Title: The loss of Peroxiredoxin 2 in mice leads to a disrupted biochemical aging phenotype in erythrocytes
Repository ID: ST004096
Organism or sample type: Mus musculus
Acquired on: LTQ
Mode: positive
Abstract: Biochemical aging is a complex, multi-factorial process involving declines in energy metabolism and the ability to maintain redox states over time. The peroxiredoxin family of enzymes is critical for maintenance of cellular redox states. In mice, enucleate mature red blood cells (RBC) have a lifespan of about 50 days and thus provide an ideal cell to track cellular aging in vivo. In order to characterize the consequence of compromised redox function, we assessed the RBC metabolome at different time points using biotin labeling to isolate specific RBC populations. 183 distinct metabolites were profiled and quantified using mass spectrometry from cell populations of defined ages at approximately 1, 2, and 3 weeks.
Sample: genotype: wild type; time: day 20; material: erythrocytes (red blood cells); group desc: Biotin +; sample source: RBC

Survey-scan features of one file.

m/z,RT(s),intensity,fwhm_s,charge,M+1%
759.1,325,3.6e4,6,-,-
747.4,325,3.5e4,12,-,-
802.5,325,3.4e4,7,-,-
844.0,325,3.2e4,4,-,-
867.9,325,2.9e4,3,1,60
617.4,325,2.6e4,3,-,-
894.5,325,2.5e4,5,-,-
663.4,325,2.1e4,3,-,-
488.2,325,7.3e4,4,-,-
539.4,325,4.7e4,3,-,-
905.3,325,4.0e4,9,-,-
535.4,325,3.4e4,5,-,-
753.7,325,3.2e4,3,-,-
625.6,325,2.6e4,3,-,-
859.7,325,2.6e4,3,-,-
575.4,325,2.1e4,4,-,-
568.3,326,9.2e4,2,-,-
328.4,326,6.7e4,3,-,-
263.3,326,5.5e4,2,-,-
413.2,326,5.4e4,2,-,-
374.2,326,5.0e4,5,-,-
904.3,326,3.9e4,7,-,-
801.3,326,3.4e4,4,-,-
570.5,326,2.9e4,3,-,-
791.5,326,2.7e4,6,-,-
536.3,326,2.6e4,3,-,-
449.5,326,9.2e4,2,-,-
566.3,326,8.4e4,3,-,-
147.2,326,4.4e4,2,-,-
284.2,326,4.1e4,6,-,-
490.2,326,4.1e4,8,-,-
571.2,326,3.6e4,4,-,-
561.3,326,3.6e4,9,-,-
720.6,326,3.4e4,3,-,-
340.3,326,3.2e4,9,-,-
600.7,326,3.1e4,3,-,-
872.3,326,2.8e4,7,-,-
587.2,326,2.5e4,5,-,-
564.3,326,2.1e4,4,-,-
460.2,326,9.2e4,1,-,-
285.2,326,7.1e4,2,-,-
726.7,326,6.8e4,2,-,-
461.4,326,5.6e4,2,-,-
457.2,326,5.4e4,2,-,-
774.6,326,5.3e4,7,1,73
422.1,326,5.3e4,3,-,-
778.5,326,5.2e4,10,-,-
614.3,326,4.0e4,4,-,-
513.3,326,3.8e4,8,-,-
481.3,326,3.2e4,2,-,-
865.7,326,2.5e4,5,-,-
153.2,326,1.9e4,2,-,-
276.1,326,1.5e4,2,-,-
316.1,327,5.9e4,9,-,-
854.5,327,5.5e4,8,-,-
766.4,327,5.4e4,3,-,-
283.2,327,4.9e4,6,-,-
754.3,327,4.2e4,5,-,-
721.5,327,3.9e4,8,-,-
789.6,327,3.1e4,12,-,-
674.3,327,2.4e4,3,-,-
604.3,327,2.1e4,5,-,-
496.5,327,1.9e4,2,-,-
515.6,327,1.9e4,4,-,-
131.2,327,1.8e4,4,-,-
486.2,327,8.5e4,2,1,40
317.4,327,6.3e4,2,-,-
772.5,327,6.0e4,3,1,55
517.5,327,5.9e4,8,-,-
725.6,327,5.4e4,3,-,-
637.3,327,4.6e4,3,-,-
439.4,327,4.4e4,7,-,-
437.3,327,4.1e4,10,-,-
696.1,327,3.7e4,3,-,-
653.3,327,3.4e4,8,-,-
623.3,327,3.3e4,8,-,-
576.3,327,3.2e4,6,-,-
221.3,327,2.4e4,5,-,-
845.3,327,2.3e4,4,-,-
898.4,327,2.2e4,3,-,-
436.1,328,8.2e4,4,-,-
639.5,328,7.9e4,2,1,57
683.5,328,7.6e4,2,1,53
424.1,328,6.8e4,5,-,-
550.3,328,6.2e4,2,-,-
836.5,328,5.9e4,7,-,-
767.4,328,4.9e4,2,-,-
534.5,328,4.6e4,2,-,-
379.3,328,4.2e4,6,-,-
718.1,328,3.6e4,6,-,-
555.5,328,3.5e4,2,-,-
762.2,328,3.3e4,5,-,-
600.1,328,3.3e4,5,-,-
738.7,328,3.3e4,3,-,-
861.4,328,3.0e4,8,-,-
786.6,328,2.7e4,7,-,-
532.3,328,2.7e4,4,-,-
743.5,328,2.5e4,5,-,-
659.2,328,2.3e4,3,-,-
211.1,328,2.3e4,5,-,-
714.1,328,2.3e4,5,-,-
586.2,328,2.2e4,3,-,-
820.3,328,2.1e4,4,-,-
148.1,328,1.5e4,5,-,-
552.4,328,8.7e4,2,-,-
468.0,328,8.3e4,4,-,-
404.2,328,7.0e4,3,-,-
319.3,328,6.5e4,5,-,-
646.8,328,5.0e4,5,-,-
408.3,328,4.5e4,9,-,-
904.8,328,4.4e4,3,-,-
765.4,328,3.0e4,5,-,-
731.4,328,2.8e4,7,-,-
701.5,328,2.7e4,4,-,-
237.2,328,2.2e4,5,-,-
613.2,328,2.1e4,5,-,-
883.7,328,2.0e4,3,-,-
655.4,328,1.5e4,4,-,-
322.2,328,6.8e4,4,-,-
326.3,328,6.1e4,3,-,-
466.4,328,5.1e4,3,-,-
315.3,328,5.0e4,10,-,-
740.3,328,4.2e4,9,-,-
499.3,328,3.8e4,11,-,-
847.7,328,3.8e4,3,-,-
716.2,328,3.6e4,4,-,-
647.2,328,3.1e4,3,-,-
689.7,328,2.9e4,5,-,-
735.8,328,2.8e4,2,-,-
618.4,328,2.5e4,4,-,-
699.3,328,1.9e4,3,-,-
629.5,329,7.8e4,2,-,-
407.4,329,6.8e4,5,-,-
717.4,329,6.2e4,2,-,-
523.8,329,4.2e4,1,-,-
718.7,329,3.7e4,4,-,-
780.4,329,3.6e4,5,-,-
577.4,329,3.5e4,3,-,-
624.4,329,3.4e4,6,-,-
570.3,329,3.4e4,3,-,-
282.2,329,2.2e4,13,-,-
511.4,329,6.7e4,3,-,-
752.3,329,6.6e4,7,-,-
630.2,329,6.3e4,4,-,-
483.4,329,5.4e4,6,-,-
390.4,329,5.1e4,7,-,-
365.2,329,5.0e4,8,-,-
174.2,329,4.4e4,20,-,-
369.4,329,4.3e4,3,-,-
310.2,329,4.1e4,19,-,-
337.4,329,4.0e4,2,-,-
228.2,329,4.0e4,5,-,-
726.3,329,3.9e4,3,-,-
364.2,329,3.9e4,3,-,-
868.5,329,3.8e4,3,-,-
195.1,329,3.8e4,3,-,-
874.3,329,2.9e4,7,-,-
215.2,329,2.7e4,2,-,-
846.1,329,2.7e4,6,-,-
389.9,329,2.5e4,2,-,-
626.6,329,2.4e4,2,-,-
312.2,329,2.2e4,2,-,-
705.9,329,2.2e4,3,-,-
216.1,329,2.1e4,5,-,-
879.4,329,1.9e4,3,-,-
741.3,329,4.3e4,7,-,-
737.3,329,4.2e4,5,-,-
776.5,329,4.2e4,2,-,-
680.4,329,4.0e4,3,-,-
452.2,329,3.4e4,11,-,-
876.1,329,3.3e4,2,-,-
739.4,329,2.7e4,2,-,-
914.4,329,1.9e4,5,-,-
392.1,330,5.6e4,14,-,-
777.6,330,4.4e4,7,-,-
855.8,330,4.0e4,4,-,-
866.6,330,3.1e4,12,-,-
133.1,330,2.7e4,16,-,-
295.3,330,2.3e4,4,-,-
715.5,330,2.0e4,5,-,-
170.1,330,1.9e4,2,-,-
320.2,330,8.9e4,4,-,-
842.6,330,8.5e4,1,1,53
321.2,330,7.6e4,3,-,-
560.3,330,6.2e4,3,-,-
604.3,330,5.1e4,2,-,-
864.4,330,4.5e4,3,1,58
664.2,330,2.9e4,3,-,-
607.5,330,2.9e4,2,-,-
848.2,330,2.5e4,4,-,-
340.3,330,2.2e4,3,-,-
534.3,330,2.1e4,5,-,-
824.8,331,8.3e4,3,-,-
803.7,331,7.3e4,3,-,-
453.3,331,5.7e4,10,-,-
516.3,331,5.5e4,2,-,-
481.8,331,3.9e4,3,-,-
774.7,331,3.7e4,7,-,-
819.8,331,3.3e4,5,-,-
609.8,331,2.8e4,7,-,-
350.2,331,2.4e4,4,-,-
565.5,331,2.3e4,8,-,-
476.3,331,6.5e4,2,-,-
742.5,331,5.0e4,5,-,-
306.4,331,3.8e4,3,-,-
744.6,331,3.5e4,5,-,-
540.3,331,2.6e4,3,-,-
218.1,331,2.5e4,4,-,-
638.5,331,2.4e4,5,-,-
589.9,331,2.1e4,5,-,-
888.3,331,1.9e4,3,-,-
784.5,331,5.3e4,5,-,-
723.2,331,4.9e4,2,-,-
561.4,331,3.6e4,3,-,-
461.4,331,3.4e4,4,-,-
127.2,331,2.6e4,7,-,-
610.5,331,2.6e4,2,-,-
751.6,331,2.6e4,4,-,-
633.5,331,2.3e4,4,-,-
702.3,331,2.1e4,2,-,-
232.1,331,2.0e4,7,-,-
231.3,331,2.0e4,6,-,-
194.2,331,1.6e4,5,-,-
344.2,332,7.3e4,4,-,-
790.4,332,7.3e4,3,1,77
409.6,332,5.6e4,4,-,-
822.4,332,4.9e4,2,-,-
327.3,332,3.9e4,7,-,-
688.3,332,3.7e4,3,-,-
779.4,332,3.4e4,8,-,-
621.6,332,3.1e4,8,-,-
748.4,332,2.8e4,6,-,-
876.6,332,2.6e4,5,-,-
348.2,332,2.4e4,6,-,-
241.2,332,2.4e4,6,-,-
242.2,332,2.0e4,7,-,-
104.2,332,1.7e4,4,-,-
794.5,332,9.2e4,4,1,72
801.5,332,8.7e4,2,1,60
856.6,332,8.4e4,2,1,70
820.7,332,7.8e4,2,-,-
484.2,332,7.5e4,3,1,51
594.3,332,5.9e4,3,-,-
753.4,332,5.7e4,3,-,-
858.8,332,5.6e4,4,-,-
855.5,332,5.5e4,2,-,-
809.9,332,5.1e4,6,-,-
878.5,332,5.0e4,3,-,-
636.3,332,4.7e4,3,-,-
524.4,332,4.4e4,2,-,-
798.8,332,4.4e4,3,-,-
580.4,332,4.2e4,4,-,-
259.2,332,4.2e4,2,-,-
879.8,332,4.0e4,4,-,-
880.5,332,3.9e4,2,-,-
644.5,332,3.8e4,4,1,59
652.3,332,3.3e4,6,-,-
846.6,332,3.1e4,3,-,-
606.4,332,3.1e4,5,-,-
706.6,332,2.8e4,10,-,-
261.2,332,2.6e4,5,-,-
599.7,332,2.3e4,3,-,-
237.3,332,2.3e4,5,-,-
260.2,332,1.6e4,2,-,-
891.6,332,1.5e4,3,-,-
648.3,333,9.3e4,2,1,43
337.1,333,8.4e4,4,-,-
335.2,333,8.3e4,2,-,-
333.2,333,6.6e4,3,-,-
556.3,333,6.2e4,3,-,-
766.4,333,6.1e4,2,-,-
746.5,333,5.6e4,4,-,-
855.8,333,5.3e4,3,-,-
436.3,333,4.9e4,4,-,-
754.4,333,4.7e4,3,-,-
533.5,333,4.5e4,3,-,-
467.3,333,4.5e4,4,-,-
315.2,333,4.1e4,3,-,-
377.3,333,4.1e4,5,-,-
557.3,333,3.8e4,3,-,-
605.4,333,3.7e4,3,-,-
667.9,333,3.7e4,5,-,-
381.2,333,3.6e4,2,-,-
512.3,333,3.6e4,3,-,-
687.4,333,3.5e4,4,-,-
658.4,333,3.4e4,2,-,-
660.3,333,3.1e4,3,-,-
906.3,333,3.0e4,2,-,-
182.1,333,2.5e4,7,-,-
618.1,333,2.5e4,4,-,-
628.1,333,2.4e4,5,-,-
771.7,333,2.4e4,4,-,-
661.5,333,2.2e4,6,-,-
662.5,333,2.1e4,5,-,-
704.1,333,2.0e4,3,-,-
349.2,333,1.8e4,7,-,-
933.5,333,1.8e4,3,-,-
225.2,333,1.7e4,10,-,-
563.6,333,1.3e4,3,-,-
294.2,333,1.3e4,6,-,-
162.2,333,1.2e4,7,-,-
378.4,333,6.6e4,2,-,-
622.2,333,3.8e4,7,-,-
586.3,333,3.5e4,5,-,-
406.4,333,2.9e4,2,-,-
691.5,333,2.8e4,3,-,-
379.5,333,2.8e4,4,-,-
730.1,333,2.8e4,4,-,-
402.4,333,2.6e4,2,-,-
882.5,333,2.5e4,3,-,-
903.8,333,2.4e4,6,-,-
674.6,333,2.4e4,2,-,-
724.3,333,2.3e4,4,-,-
892.4,333,2.1e4,3,-,-
341.3,333,6.8e4,2,-,-
473.4,333,5.9e4,2,-,-
339.4,333,5.6e4,3,-,-
788.5,333,3.0e4,3,-,-
291.3,333,2.1e4,4,-,-
709.6,333,1.8e4,4,-,-
782.9,333,1.6e4,5,-,-
625.2,333,1.4e4,3,-,-
380.2,334,7.1e4,2,-,-
385.4,334,6.4e4,2,-,-
578.2,334,6.1e4,2,-,-
665.5,334,6.1e4,2,1,53
564.3,334,3.7e4,2,-,-
622.7,334,3.0e4,4,-,-
642.4,334,2.6e4,7,-,-
188.1,334,2.0e4,7,-,-
319.2,334,2.0e4,2,-,-
328.2,334,6.6e4,8,-,-
558.1,334,6.0e4,2,-,-
486.2,334,5.6e4,3,-,-
312.4,334,2.2e4,6,-,-
158.3,334,1.4e4,3,-,-
522.4,335,7.3e4,2,-,-
506.1,335,2.7e4,3,-,-
870.8,335,2.4e4,6,-,-
869.4,335,2.0e4,4,-,-
343.1,335,2.0e4,2,-,-
668.6,335,1.9e4,2,-,-
864.0,335,1.9e4,3,-,-
719.5,335,1.7e4,2,-,-
821.4,335,1.5e4,2,-,-
270.2,335,6.9e4,2,-,-
842.2,335,3.4e4,2,-,-
271.2,335,2.4e4,4,-,-
694.4,335,6.0e4,2,-,-
410.5,335,3.5e4,2,-,-
745.6,335,3.2e4,5,-,-
100.2,335,2.6e4,9,-,-
697.0,335,2.1e4,2,-,-
707.6,335,1.2e4,5,-,-
873.5,335,1.1e4,3,-,-
650.4,336,5.8e4,3,1,35
770.3,336,1.5e4,3,-,-
679.4,336,1.5e4,3,-,-
705.5,336,3.4e4,3,-,-
686.0,336,2.6e4,2,-,-
752.1,336,1.5e4,2,-,-
750.0,336,1.4e4,2,-,-
791.7,337,4.9e4,5,-,-
808.5,337,4.4e4,4,-,-
714.5,337,3.0e4,5,-,-
729.5,337,1.9e4,3,-,-
765.3,337,2.5e4,4,-,-
162.0,337,1.4e4,6,-,-
222.4,337,1.2e4,2,-,-
725.6,338,7.9e4,4,1,58
830.6,338,2.8e4,9,-,-
614.5,338,2.3e4,2,-,-
570.5,338,2.2e4,2,-,-
723.6,338,8.1e4,3,1,33
896.4,338,7.4e4,2,-,-
900.7,338,3.1e4,2,-,-
890.8,338,2.8e4,2,-,-
832.6,338,2.6e4,4,-,-
539.5,338,2.1e4,2,-,-
889.4,338,1.7e4,7,-,-
708.6,338,2.9e4,4,-,-
526.4,338,2.5e4,2,-,-
532.2,338,2.3e4,5,-,-
487.7,338,1.3e4,3,-,-
755.8,339,6.4e4,5,-,-
753.5,339,4.7e4,5,-,-
827.9,339,3.1e4,2,-,-
526.1,339,2.4e4,5,-,-
814.6,339,2.3e4,3,-,-
743.6,339,2.2e4,3,-,-
693.3,339,1.9e4,2,-,-
568.2,339,1.6e4,6,-,-
543.3,339,1.2e4,7,-,-
792.4,339,7.9e4,3,-,-
256.3,339,2.7e4,5,-,-
264.1,339,2.6e4,2,-,-
443.4,339,2.3e4,4,-,-
247.1,339,1.5e4,6,-,-
748.5,339,1.5e4,3,1,77
350.3,340,3.9e4,2,-,-
